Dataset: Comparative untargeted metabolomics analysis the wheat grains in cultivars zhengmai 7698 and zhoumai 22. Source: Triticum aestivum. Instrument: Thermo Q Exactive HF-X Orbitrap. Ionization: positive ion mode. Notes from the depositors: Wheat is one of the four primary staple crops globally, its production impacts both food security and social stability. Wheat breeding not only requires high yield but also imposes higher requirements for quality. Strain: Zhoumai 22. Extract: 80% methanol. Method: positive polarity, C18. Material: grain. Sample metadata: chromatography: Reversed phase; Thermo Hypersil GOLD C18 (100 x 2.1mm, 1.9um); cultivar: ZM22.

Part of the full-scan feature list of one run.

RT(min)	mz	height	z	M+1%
1.23	502.9148	5.0e6	-	-
1.23	630.6894	4.6e6	-	-
1.24	376.8955	2.2e7	-	-
1.24	532.7030	1.8e7	-	-
1.24	418.9536	1.6e7	-	-
1.24	460.8568	1.4e7	-	-
1.24	534.7007	1.3e7	-	-
1.24	334.9922	1.3e7	-	-
1.24	448.7415	9.6e6	-	-
1.24	450.7390	6.9e6	-	-
1.24	420.9516	4.9e6	-	-
1.25	465.0411	2.9e7	1	15
1.25	282.8163	1.8e7	-	-
1.25	410.9857	7.6e6	1	10
1.25	181.9618	7.2e6	-	-
1.25	421.0404	6.8e6	-	-
1.25	218.0428	5.9e6	-	-
1.25	235.0570	5.3e6	-	-
1.25	227.1159	5.3e6	-	-
1.26	114.8930	2.8e7	-	-
1.26	246.1815	2.5e7	1	13
1.26	282.9054	2.2e7	-	-
1.26	130.0977	1.8e7	-	-
1.26	176.1163	1.3e7	-	-
1.26	116.0709	1.3e7	-	-
1.26	284.9028	1.1e7	-	-
1.26	284.1374	9.1e6	-	-
1.26	454.9120	7.6e6	-	-
1.26	432.7678	7.1e6	-	-
1.26	162.0762	5.2e6	-	-
1.26	526.8474	5.1e6	-	-
1.26	528.8447	5.0e6	-	-
1.26	194.0330	4.9e6	-	-
1.26	116.8911	4.8e6	-	-
1.26	456.7940	4.7e6	-	-
1.26	360.8328	4.5e6	-	-
1.26	259.9855	4.4e6	-	-
1.26	434.7652	4.0e6	-	-
1.26	602.7774	3.8e6	-	-
1.27	455.0122	2.3e7	1	15
1.27	154.1340	2.3e7	-	-
1.27	266.1601	2.2e7	1	13
1.27	214.8502	1.7e7	-	-
1.27	158.0926	1.7e7	-	-
1.27	344.9056	1.6e7	-	-
1.27	356.8378	1.5e7	-	-
1.27	192.9989	1.4e7	-	-
1.27	452.9148	1.2e7	-	-
1.27	110.0716	1.2e7	-	-
1.27	247.9127	1.1e7	-	-
1.27	170.0926	1.0e7	-	-
1.27	187.1445	9.7e6	-	-
1.27	528.9452	7.3e6	-	-
1.27	551.0891	7.0e6	1	20
1.27	152.0708	6.4e6	-	-
1.27	336.6910	6.1e6	-	-
1.27	418.8382	6.1e6	-	-
1.27	224.1131	6.0e6	-	-
1.27	169.0974	5.8e6	-	-
1.27	514.9152	5.4e6	-	-
1.27	363.0083	5.1e6	-	-
1.27	417.9220	5.0e6	-	-
1.27	123.5945	4.8e6	-	-
1.27	530.9427	4.7e6	-	-
1.27	430.7705	4.7e6	-	-
1.27	321.8454	4.6e6	-	-
1.27	382.8612	4.5e6	-	-
1.28	517.0124	1.5e7	1	16
1.28	291.9751	1.1e7	-	-
1.28	222.9885	1.0e7	-	-
1.28	209.9568	8.9e6	-	-
1.28	310.8288	8.5e6	-	-
1.28	379.9662	6.9e6	-	-
1.28	176.8943	6.3e6	-	-
1.28	383.8453	5.8e6	-	-
1.28	196.8781	5.3e6	-	-
1.28	373.0299	5.2e6	-	-
1.29	116.0346	1.8e7	-	-
1.29	185.0326	1.7e7	1	6
1.29	475.1772	1.4e7	1	23
1.29	254.0192	8.9e6	-	-
1.29	155.0428	8.8e6	-	-
1.29	357.9622	5.6e6	-	-
1.30	243.1837	1.7e7	-	-
1.30	120.0657	1.5e7	-	-
1.30	476.1610	7.8e6	1	18
1.30	153.0547	5.0e6	-	-
1.30	461.0458	4.7e6	-	-
1.30	140.0469	4.0e6	-	-
1.30	369.9987	3.9e6	-	-
1.31	279.0479	2.5e7	-	-
1.31	432.1714	2.0e7	1	17
1.31	431.9992	1.2e7	-	-
1.31	216.0634	1.1e7	-	-
1.31	285.0138	1.1e7	-	-
1.31	247.0580	8.4e6	-	-
1.31	322.9696	8.1e6	-	-
1.31	236.9927	8.0e6	-	-
1.31	235.0217	7.8e6	-	-
1.31	113.0001	6.8e6	-	-
1.31	432.2220	6.7e6	-	-
1.31	295.1138	6.5e6	-	-
1.31	259.0929	5.9e6	-	-
1.31	333.0697	5.6e6	-	-
1.31	139.0390	5.3e6	-	-
1.31	272.9771	5.1e6	-	-
1.31	335.0740	4.4e6	-	-
1.31	277.1398	4.3e6	-	-
1.31	111.0443	4.2e6	-	-
1.31	416.0250	4.0e6	-	-
1.31	281.0633	3.9e6	-	-
1.32	515.2130	1.8e7	1	20
1.32	441.1768	1.5e7	-	-
1.32	191.0319	1.3e7	-	-
1.32	124.9999	1.1e7	-	-
1.32	183.0866	1.0e7	-	-
1.32	383.0953	9.0e6	-	-
1.32	165.0759	6.6e6	-	-
1.32	358.1748	6.6e6	-	-
1.32	186.0166	5.7e6	-	-
1.32	223.9724	5.1e6	-	-
1.32	105.1045	5.0e6	-	-
1.32	263.0740	5.0e6	-	-
1.32	293.0844	4.9e6	-	-
1.32	129.0548	4.9e6	-	-
1.32	259.1069	4.1e6	-	-
1.32	249.0373	4.0e6	-	-
1.33	205.0685	1.4e7	-	-
1.33	215.0179	1.1e7	-	-
1.33	309.1291	1.1e7	-	-
1.33	203.0529	1.0e7	-	-
1.33	292.1978	8.0e6	-	-
1.33	177.0621	6.9e6	-	-
1.33	175.0579	6.2e6	-	-
1.33	553.1686	6.0e6	-	-
1.33	206.0460	5.8e6	-	-
1.33	135.0651	4.9e6	-	-
1.33	331.1169	4.8e6	-	-
1.33	117.7449	8.1e6	-	-
1.33	118.4289	7.5e6	-	-
1.33	301.1523	6.8e6	-	-
1.34	235.1586	1.5e7	-	-
1.34	413.1450	1.3e7	-	-
1.34	221.5384	1.1e7	-	-
1.34	339.0986	7.6e6	-	-
1.34	301.1427	6.1e6	-	-
1.34	306.2133	4.5e6	-	-
1.34	492.2679	4.5e6	-	-
1.34	147.0652	3.8e6	-	-
1.34	397.1706	3.8e6	-	-
1.35	469.3232	1.4e7	-	-
1.35	507.2791	1.1e7	-	-
1.35	439.1423	1.5e7	-	-
1.35	221.5434	1.1e7	-	-
1.35	236.1625	1.1e7	-	-
1.35	564.2136	9.1e6	-	-
1.35	153.0758	5.0e6	-	-
1.36	549.2135	5.9e6	-	-
1.36	382.1905	4.5e6	-	-
1.36	116.0456	3.9e6	-	-
1.36	520.2231	3.9e6	-	-
1.36	489.1145	1.5e7	-	-
1.36	814.2822	9.2e6	1	36
1.36	1029.2895	8.0e6	-	-
1.36	300.9617	4.3e6	-	-
1.37	594.2239	2.4e7	-	-
1.37	608.2395	1.9e7	1	33
1.37	166.0535	1.0e7	-	-
1.37	624.2345	9.6e6	-	-
1.37	310.1132	6.6e6	-	-
1.37	490.1766	2.8e7	1	21
1.37	122.0714	1.7e7	-	-
1.37	306.2024	1.6e7	-	-
1.37	144.0478	1.0e7	-	-
1.37	234.0974	6.9e6	-	-
1.37	292.1027	5.9e6	-	-
1.37	192.0868	5.6e6	-	-
1.37	117.7450	5.4e6	-	-
1.37	756.2768	3.9e6	-	-
1.38	265.1118	3.0e7	1	14
1.38	248.1131	2.0e7	-	-
1.38	476.1611	8.7e6	-	-
1.38	638.2088	8.6e6	-	-
1.38	462.1816	8.2e6	-	-
1.38	501.1672	4.8e6	-	-
1.38	867.2375	1.9e7	1	41
1.38	475.1769	1.7e7	1	23
1.38	1047.3011	1.0e7	1	42
1.38	118.1530	8.6e6	-	-
1.38	595.2274	5.5e6	-	-
1.38	117.0550	5.5e6	-	-
1.38	799.2827	5.0e6	-	-
1.40	163.0601	1.7e7	-	-
1.40	175.1079	1.2e7	-	-
1.40	687.1742	1.1e7	1	32
1.40	276.1191	9.5e6	-	-
1.40	126.0663	7.8e6	-	-
1.40	343.1236	7.3e6	-	-
1.40	211.0601	7.1e6	-	-
1.40	291.1300	6.8e6	-	-
1.40	255.1341	6.8e6	-	-
1.40	236.1131	3.9e6	-	-
1.40	487.1657	3.0e7	1	22
1.40	203.1505	2.9e7	1	10
1.40	289.0919	2.7e7	1	15
1.40	187.1079	2.7e7	1	11
1.40	649.2189	2.4e7	1	28
1.40	342.1395	2.3e7	1	13
1.40	667.2283	2.2e7	1	25
1.40	256.0817	2.0e7	1	13
1.40	134.0812	1.7e7	-	-
1.40	204.0869	1.6e7	-	-
1.40	236.1494	1.5e7	-	-
1.40	620.2396	1.5e7	1	30
1.40	446.1869	1.5e7	-	-
1.40	458.1868	1.4e7	1	14
1.40	685.2378	1.4e7	-	-
1.40	174.0763	1.3e7	-	-
1.40	241.0707	1.3e7	-	-
1.40	253.0708	1.2e7	-	-
1.40	162.0762	1.1e7	-	-
1.40	160.0969	1.1e7	-	-
1.40	230.0961	1.0e7	-	-
1.40	505.1764	9.5e6	-	-
1.40	196.0818	9.1e6	-	-
1.40	287.0796	9.0e6	-	-
1.40	414.1606	8.3e6	-	-
1.40	261.1810	8.1e6	-	-
1.40	186.0763	7.9e6	-	-
1.40	190.1439	7.9e6	-	-
1.40	305.1344	7.6e6	-	-
1.40	141.1022	5.9e6	-	-
1.40	153.0548	5.8e6	-	-
1.40	222.0974	5.2e6	-	-
1.40	178.0712	4.7e6	-	-
1.40	232.1182	4.4e6	-	-
1.40	811.2731	4.3e6	-	-
1.40	193.0498	4.3e6	-	-
1.40	303.1552	4.2e6	-	-
1.40	186.1062	4.1e6	-	-
1.41	271.0813	2.3e7	1	22
1.41	347.0949	2.1e7	1	16
1.41	260.1971	1.8e7	-	-
1.41	220.0818	1.8e7	-	-
1.41	143.1180	1.4e7	-	-
1.41	112.0510	1.3e7	-	-
1.41	247.1766	1.2e7	-	-
1.41	494.1869	1.0e7	1	26
1.41	247.0814	9.3e6	-	-
1.41	200.1283	8.4e6	-	-
1.41	139.0389	8.1e6	-	-
1.41	181.0496	8.1e6	-	-
1.41	129.0548	7.9e6	-	-
1.41	130.0977	7.8e6	-	-
1.41	252.1081	7.4e6	-	-
1.41	161.0921	7.2e6	-	-
1.41	132.0769	6.1e6	-	-
1.41	128.0819	6.0e6	-	-
1.41	290.2186	5.7e6	-	-
1.41	150.0776	5.7e6	-	-
1.41	428.1763	5.5e6	-	-
1.41	160.1082	5.3e6	-	-
1.41	219.0977	4.9e6	-	-
1.41	173.0923	4.4e6	-	-
1.41	137.0597	4.4e6	-	-
1.41	695.1791	4.3e6	-	-
1.41	141.0182	4.3e6	-	-
1.41	221.5472	4.2e6	-	-
1.41	235.0603	4.2e6	-	-
1.41	349.1354	4.0e6	-	-
1.41	147.0895	4.0e6	-	-
1.42	111.0443	1.5e7	-	-
1.42	173.1399	1.3e7	-	-
1.42	170.0813	1.2e7	-	-
1.42	223.0602	1.1e7	-	-
1.42	509.1478	1.1e7	1	20
1.42	284.0990	1.1e7	-	-
1.42	233.0591	1.0e7	-	-
1.42	179.0486	1.0e7	-	-
1.42	128.0707	9.8e6	-	-
1.42	171.0652	9.6e6	-	-
1.42	261.0371	7.8e6	-	-
1.42	141.0547	7.4e6	-	-
1.42	291.0643	7.4e6	-	-
1.42	142.0864	7.3e6	-	-
1.42	259.0814	7.1e6	-	-
1.42	177.0548	6.7e6	-	-
1.42	307.1026	6.6e6	-	-
1.42	218.1026	6.1e6	-	-
1.42	197.0482	5.8e6	-	-
1.42	113.0236	5.8e6	-	-
1.42	171.0765	5.6e6	-	-
1.42	190.1076	5.4e6	-	-
1.42	143.0815	4.8e6	-	-
1.42	125.1076	4.6e6	-	-
1.42	202.0713	4.4e6	-	-
1.42	280.1029	4.4e6	-	-
1.42	613.1606	4.3e6	-	-
1.42	159.0653	4.1e6	-	-
1.42	251.0764	3.9e6	-	-
1.42	249.0762	3.9e6	-	-
1.43	267.0864	1.9e7	1	16
1.43	207.0654	1.7e7	1	20
1.43	812.2594	1.2e7	1	35
1.43	504.1924	7.6e6	-	-
1.43	245.0770	7.2e6	-	-
1.43	151.0390	5.5e6	-	-
1.43	206.1026	5.2e6	-	-
1.43	294.1183	4.8e6	-	-
1.43	671.2001	4.1e6	-	-
1.43	189.0549	4.0e6	-	-
1.43	707.2215	3.8e6	-	-
1.44	644.2394	1.8e7	1	29
1.44	199.0600	1.6e7	-	-
1.44	188.0919	9.6e6	-	-
1.44	118.1008	9.5e6	-	-
1.44	137.0458	9.3e6	-	-
1.44	290.1348	6.9e6	-	-
1.44	174.1603	6.8e6	-	-
1.44	274.0923	5.6e6	-	-
1.44	252.0730	3.9e6	-	-
1.44	256.1294	3.9e6	-	-
1.45	262.1287	1.6e7	1	11
1.45	374.1082	1.5e7	1	15
1.45	280.1391	1.2e7	-	-
1.45	251.0698	1.1e7	-	-
1.45	442.1919	1.0e7	-	-
1.45	125.0235	7.6e6	-	-
1.45	744.2919	5.7e6	-	-
1.45	172.0605	5.7e6	-	-
1.47	784.3077	9.2e6	1	40
1.47	319.2593	5.2e6	-	-
1.47	691.2165	4.1e6	-	-
1.48	146.1176	1.1e7	-	-
1.48	649.1940	9.9e6	1	28
1.48	851.2640	7.8e6	-	-
1.48	1062.2573	6.8e6	1	57
1.48	139.0026	5.3e6	-	-
1.48	129.0183	5.2e6	-	-
1.49	684.2556	9.1e6	-	-
1.49	738.1511	4.8e6	-	-
1.49	720.1407	4.7e6	1	54
1.49	1028.3197	4.1e6	-	-
1.50	900.2042	7.8e6	1	40
1.50	1031.3287	5.8e6	-	-
1.50	622.1688	5.1e6	-	-
1.50	1026.3717	4.3e6	1	46
1.51	605.1765	9.7e6	2	47
1.52	695.2086	9.5e6	2	53
1.52	784.2209	4.4e6	-	-
1.53	776.2344	1.2e7	2	63
1.53	614.1829	1.2e7	2	44
1.53	533.1556	6.9e6	2	38
1.53	532.1363	6.8e6	2	51
1.53	516.1616	4.8e6	2	50
1.54	686.2502	2.3e7	1	29
1.54	362.0970	2.0e7	2	30
1.54	524.1967	1.8e7	1	31
1.54	451.1096	8.0e6	2	38
1.54	654.2274	5.4e6	1	26
1.54	703.1943	4.7e6	2	62
1.54	623.1685	3.8e6	1	47
1.55	558.0878	1.8e7	1	34
1.55	427.0761	6.8e6	-	-
1.56	443.6252	1.2e7	2	35
1.56	452.1100	6.4e6	2	48
1.56	435.1347	5.3e6	1	26
1.56	533.1362	5.2e6	1	51
1.56	233.9823	3.9e6	-	-
1.57	123.0443	2.8e7	1	8
1.57	165.0548	2.3e7	1	10
1.57	119.0494	1.1e7	-	-
1.57	147.0441	8.5e6	-	-
1.57	294.0033	5.6e6	-	-
1.57	277.0008	3.8e6	-	-
1.58	306.0034	6.1e6	-	-
1.58	200.0444	5.3e6	-	-
1.59	272.0653	2.8e7	2	24
1.59	133.0319	1.2e7	-	-
1.59	191.0390	5.5e6	-	-
1.59	264.0767	4.3e6	2	35
1.60	258.0498	7.1e6	-	-
1.60	281.0518	4.2e6	-	-
1.61	353.0918	9.4e6	-	-
1.63	157.0109	1.5e7	-	-
1.69	157.0108	2.5e7	1	4
1.69	321.9619	9.2e6	-	-
1.69	277.9721	6.7e6	-	-
1.69	306.9973	5.8e6	-	-
1.69	234.9539	5.5e6	-	-
1.69	219.9667	4.6e6	-	-
1.70	233.9459	9.1e6	-	-
1.70	218.9815	7.7e6	-	-
1.70	305.0844	4.6e6	-	-
1.72	150.0775	3.8e6	-	-
1.74	280.0516	5.6e6	2	22
1.80	152.0568	1.7e7	1	5
1.80	140.0682	1.5e7	-	-
1.85	155.0704	7.5e6	-	-
1.87	130.0864	2.7e7	1	7
